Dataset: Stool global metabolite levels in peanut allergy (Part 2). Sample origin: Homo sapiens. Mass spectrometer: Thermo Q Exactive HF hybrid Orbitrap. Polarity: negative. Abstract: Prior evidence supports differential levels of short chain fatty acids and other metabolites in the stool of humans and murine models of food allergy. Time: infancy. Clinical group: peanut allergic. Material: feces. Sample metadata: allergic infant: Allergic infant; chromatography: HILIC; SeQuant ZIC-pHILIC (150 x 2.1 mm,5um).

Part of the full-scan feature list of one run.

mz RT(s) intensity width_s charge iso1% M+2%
216.9154 1668 3.0e5 21 - - -
156.9388 1668 1.9e5 35 - - -
276.8534 1668 1.3e5 27 - - -
254.8712 1668 9.1e4 15 - - -
244.9313 1668 6.9e4 34 - - -
101.0234 1668 6.9e4 14 - - -
498.7744 1668 5.5e4 14 - - -
382.8439 1668 5.3e4 25 - - -
242.8948 1669 1.4e5 19 - - -
420.7995 1669 8.6e4 28 - - -
117.9619 1669 6.9e4 12 - - -
360.8618 1670 1.4e5 20 - - -
97.9827 1670 1.0e5 30 - - -
115.0756 1670 8.9e4 57 - - -
91.0389 1670 6.5e4 9 - - -
116.9812 1672 1.7e5 20 - - -
160.9858 1672 1.6e5 23 - - -
101.0598 1672 6.2e4 11 - - -
140.0047 1672 5.8e4 23 - - -
118.9629 1672 4.9e4 17 - - -
100.9636 1673 6.1e4 26 - - -
92.0207 1673 5.5e4 9 - - -
117.0183 1673 5.2e4 7 - - -
145.0499 1674 6.2e4 28 - - -
89.0383 1675 1.9e5 12 - - -
166.0536 1675 7.4e4 27 - - -
172.9165 1677 3.2e5 36 - - -
101.0234 1677 7.6e4 14 - - -
171.1384 1677 6.7e4 70 - - -
101.0597 1677 5.8e4 13 - - -
131.0706 1678 7.6e4 31 - - -
184.9289 1678 4.8e4 18 - - -
91.0387 1679 9.0e4 9 - - -
117.0185 1679 5.8e4 10 - - -
159.0658 1679 5.7e4 42 - - -
89.0386 1682 1.8e5 15 - - -
131.0707 1684 6.5e4 32 - - -
129.0550 1685 5.2e4 25 - - -
89.0084 1687 1.7e5 19 - - -
92.0205 1688 6.7e4 58 - - -
89.0087 1688 6.5e4 8 - - -
89.0385 1689 1.7e5 7 - - -
166.0537 1689 8.0e4 85 - - -
91.0388 1689 6.8e4 9 - - -
101.0598 1689 5.1e4 22 - - -
124.0397 1689 4.7e4 21 - - -
101.0234 1692 6.0e4 12 - - -
91.0388 1693 7.9e4 36 - - -
92.0333 1695 5.3e4 26 - - -
89.0080 1697 1.5e5 11 - - -
93.0178 1697 4.7e4 5 - - -
101.0234 1700 6.3e4 13 - - -
89.0385 1701 1.4e5 13 - - -
162.9593 1701 4.8e4 7 - - -
101.0598 1704 4.9e4 9 - - -
95.9791 1708 5.2e4 50 - - -
89.0385 1709 1.6e5 17 - - -
101.0234 1712 6.8e4 7 - - -
101.0235 1718 5.9e4 6 - - -
131.0706 1721 4.7e4 14 - - -
116.0708 1722 8.5e4 72 - - -
115.0755 1722 7.9e4 17 - - -
89.0384 1724 1.5e5 12 - - -
89.0086 1726 1.2e5 5 - - -
101.0234 1727 5.8e4 13 - - -
180.9573 1727 5.3e4 28 - - -
89.0080 1729 1.5e5 6 - - -
89.0386 1730 1.5e5 10 - - -
91.0387 1730 9.6e4 6 - - -
129.0549 1733 5.2e4 17 - - -
116.9587 1734 4.8e4 11 - - -
89.0388 1738 1.5e5 16 - - -
134.9605 1738 1.1e5 79 - - -
122.9667 1739 1.5e5 61 - - -
130.0866 1739 1.0e5 34 - - -
87.0078 1739 9.0e4 60 - - -
89.0084 1741 1.5e5 12 - - -
89.0077 1742 7.9e4 8 - - -
101.0234 1747 6.1e4 18 - - -
89.0083 1748 1.5e5 12 - - -
130.0865 1748 8.7e4 16 - - -
101.0598 1750 5.0e4 37 - - -
101.0234 1752 5.9e4 13 - - -
129.0550 1752 5.8e4 19 - - -
89.0384 1753 1.6e5 6 - - -
140.9649 1755 1.1e5 59 - - -
89.0386 1756 1.2e5 8 - - -
131.0707 1756 4.9e4 26 - - -
89.0387 1758 1.5e5 14 - - -
93.0179 1758 4.7e4 14 - - -
134.9604 1759 1.2e5 18 - - -
89.0384 1760 1.5e5 5 - - -
130.0865 1760 9.2e4 10 - - -
89.0081 1761 1.5e5 6 - - -
101.0234 1764 6.0e4 8 - - -
131.0706 1764 5.1e4 8 - - -
101.0598 1764 4.7e4 24 - - -
91.0389 1767 7.8e4 37 - - -
89.0078 1768 1.0e5 8 - - -
101.0234 1772 7.4e4 21 - - -
129.0550 1772 5.0e4 21 - - -
89.0384 1773 1.6e5 7 - - -
166.0537 1773 5.3e4 7 1 6 -
89.0081 1776 1.5e5 9 - - -
89.0386 1779 1.6e5 3 - - -
95.9791 1783 5.3e4 71 - - -
140.9649 1784 1.1e5 32 - - -
89.0084 1785 1.5e5 7 - - -
89.0382 1792 1.3e5 16 - - -
101.0234 1793 5.9e4 10 - - -
89.0082 1796 1.6e5 12 - - -
